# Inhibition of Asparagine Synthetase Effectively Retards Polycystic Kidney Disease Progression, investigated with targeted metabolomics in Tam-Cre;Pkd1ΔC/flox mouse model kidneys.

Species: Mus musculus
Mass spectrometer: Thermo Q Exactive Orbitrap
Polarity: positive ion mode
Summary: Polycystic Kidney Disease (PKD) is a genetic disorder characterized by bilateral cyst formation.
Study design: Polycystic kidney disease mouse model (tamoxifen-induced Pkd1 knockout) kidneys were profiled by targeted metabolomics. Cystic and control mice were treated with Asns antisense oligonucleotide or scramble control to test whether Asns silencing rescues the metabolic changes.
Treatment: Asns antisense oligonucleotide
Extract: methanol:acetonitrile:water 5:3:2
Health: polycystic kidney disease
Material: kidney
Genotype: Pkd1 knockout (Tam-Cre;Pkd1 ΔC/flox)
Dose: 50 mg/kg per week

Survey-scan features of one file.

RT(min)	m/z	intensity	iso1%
3.88	157.006	1.8e5	-
3.88	412.241	1.5e5	-
3.88	173.960	2.1e5	-
3.88	173.957	1.7e5	-
3.88	308.858	1.6e5	-
3.88	113.071	1.4e5	-
3.89	318.887	1.3e6	-
3.89	91.505	1.1e6	-
3.89	111.023	5.1e5	-
3.89	170.961	3.3e5	-
3.89	295.870	2.6e5	-
3.89	199.029	2.5e5	-
3.89	89.003	2.1e5	-
3.89	133.033	2.0e5	-
3.89	215.980	1.8e5	-
3.89	272.902	9.4e4	-
3.89	163.991	1.2e6	-
3.89	310.162	8.5e5	-
3.89	213.983	6.4e5	-
3.89	131.930	6.2e5	-
3.89	277.860	3.9e5	-
3.89	133.927	2.1e5	-
3.89	190.967	1.5e5	-
3.89	117.524	1.1e5	-
3.90	149.940	2.6e5	-
3.90	122.964	2.5e5	-
3.90	280.915	2.4e5	-
3.90	279.857	1.6e5	-
3.90	105.520	1.1e6	-
3.90	199.975	1.1e6	-
3.90	131.035	5.7e5	-
3.90	201.976	5.2e5	-
3.90	78.999	2.3e5	-
3.90	798.956	2.1e5	-
3.90	203.971	1.9e5	-
3.90	114.961	1.7e5	-
3.90	106.520	1.1e5	-
3.90	222.033	8.8e4	-
3.91	320.883	4.3e5	-
3.91	299.913	3.1e5	-
3.91	276.897	2.3e5	-
3.91	303.884	2.0e5	-
3.91	316.891	1.9e5	-
3.91	301.886	1.6e5	-
3.91	154.997	1.4e5	-
3.91	121.966	1.2e5	-
3.91	183.986	1.2e6	-
3.91	200.000	8.3e5	-
3.91	107.020	8.3e5	-
3.91	241.884	7.2e5	-
3.91	119.029	7.0e5	-
3.91	259.894	5.6e5	-
3.91	188.000	4.0e5	-
3.91	154.994	3.9e5	-
3.91	96.961	2.4e5	-
3.91	115.979	1.7e5	-
3.91	124.978	1.4e5	-
3.92	114.964	9.6e5	-
3.92	142.959	5.6e5	-
3.92	154.994	4.0e5	-
3.92	169.977	3.8e5	-
3.92	127.979	3.0e5	-
3.92	140.981	2.8e5	-
3.92	72.937	2.5e5	-
3.92	158.096	2.2e5	-
3.92	100.932	2.2e5	-
3.92	119.516	2.1e5	-
3.92	101.012	2.0e5	-
3.92	285.399	1.8e5	-
3.92	69.495	1.7e5	-
3.92	69.494	1.5e5	-
3.92	144.065	1.4e5	-
3.92	158.949	1.4e5	-
3.92	360.125	1.1e5	-
3.92	157.974	4.6e5	-
3.92	878.552	2.2e5	-
3.92	456.168	1.9e5	-
3.92	78.500	1.5e5	-
3.92	117.028	7.0e5	-
3.92	117.530	6.2e5	-
3.92	139.041	5.1e5	-
3.93	91.505	9.5e5	-
3.93	90.005	8.0e5	-
3.93	119.523	7.3e5	-
3.93	213.946	6.0e5	-
3.93	125.536	5.3e5	-
3.93	405.824	1.4e5	-
3.93	762.270	1.2e5	-
3.93	200.996	1.2e6	-
3.93	143.959	4.0e5	-
3.93	303.904	2.5e5	-
3.93	822.559	1.9e5	-
3.93	160.970	1.9e5	-
3.93	140.991	1.3e5	-
3.94	139.963	1.4e6	-
3.94	87.004	1.3e6	-
3.94	172.006	9.9e5	-
3.94	196.017	6.9e5	-
3.94	97.969	4.7e5	-
3.94	108.015	4.1e5	-
3.94	203.081	3.6e5	-
3.94	191.001	2.9e5	-
3.94	196.997	2.1e5	-
3.94	150.988	1.8e5	-
3.94	143.963	1.5e5	-
3.94	336.803	1.4e5	-
3.94	464.722	1.3e5	-
3.94	221.994	1.2e5	-
3.94	143.040	9.8e4	-
3.94	142.956	9.7e4	-
3.94	326.920	8.1e5	-
3.94	201.991	6.9e5	-
3.94	137.987	6.0e5	-
3.94	183.982	3.8e5	-
3.94	163.984	3.7e5	-
3.94	300.920	3.4e5	-
3.94	193.989	2.6e5	-
3.94	197.001	2.2e5	-
3.94	131.023	2.2e5	-
3.94	160.984	1.4e5	-
3.94	345.931	1.3e5	-
3.95	169.006	3.5e5	-
3.95	121.966	2.0e5	-
3.95	318.792	1.8e5	-
3.95	157.988	1.8e5	-
3.95	173.985	1.4e5	-
3.95	271.227	1.4e5	-
3.95	145.990	1.4e5	-
3.95	354.932	1.2e5	-
3.95	285.894	9.1e5	-
3.95	155.987	3.8e5	-
3.95	145.986	1.8e5	-
3.95	118.029	1.6e5	-
3.95	290.913	1.4e5	-
3.96	155.991	1.1e6	-
3.96	287.633	9.4e5	34
3.96	129.979	4.5e5	-
3.96	111.530	3.2e5	-
3.96	246.862	3.1e5	-
3.96	67.996	2.5e5	-
3.96	272.914	2.3e5	-
3.96	101.012	1.8e5	-
3.96	119.517	1.7e5	-
3.96	107.518	4.5e5	-
3.96	160.964	3.0e5	-
3.96	185.983	2.4e5	-
3.96	78.999	2.0e5	-
3.96	177.982	1.4e5	-
3.97	115.964	1.5e6	-
3.97	143.959	3.5e5	-
3.97	288.892	3.4e5	-
3.97	426.218	2.8e5	-
3.97	138.980	2.7e5	-
3.97	249.593	2.3e5	-
3.97	155.975	2.3e5	-
3.97	78.500	2.0e5	-
3.97	172.991	1.6e5	-
3.97	182.496	1.6e5	-
3.97	187.984	1.3e5	-
3.97	331.915	9.3e4	-
3.97	138.480	9.1e5	-
3.97	359.819	4.3e5	-
3.97	99.010	4.2e5	-
3.97	182.980	4.0e5	-
3.97	878.652	3.5e5	-
3.97	193.504	3.0e5	-
3.97	106.022	2.6e5	-
3.97	77.001	2.4e5	-
3.97	74.060	2.1e5	-
3.97	132.976	2.0e5	-
3.97	441.189	1.9e5	-
3.97	152.489	1.9e5	-
3.97	235.973	1.1e5	-
3.97	227.944	1.1e5	-
3.97	119.957	9.6e4	-
3.97	233.470	9.5e4	-
3.97	98.016	4.4e5	-
3.97	247.943	4.0e5	-
3.97	97.969	4.0e5	-
3.97	520.340	3.4e5	-
3.97	108.518	3.2e5	-
3.97	878.750	2.3e5	-
3.97	247.468	2.3e5	-
3.97	364.798	2.1e5	-
3.97	143.997	1.3e5	-
3.97	179.991	1.3e5	-
3.97	99.015	1.2e5	-
3.97	277.905	1.1e5	-
3.98	288.889	2.4e5	-
3.98	199.949	2.1e5	-
3.98	70.013	1.8e5	-
3.98	101.011	1.6e5	-
3.98	120.526	1.6e5	-
3.98	199.000	1.3e5	-
3.98	411.021	3.2e5	-
3.98	305.998	1.6e5	-
3.98	249.957	1.1e5	-
3.99	158.003	1.1e6	-
3.99	125.964	4.3e5	-
3.99	166.991	3.3e5	-
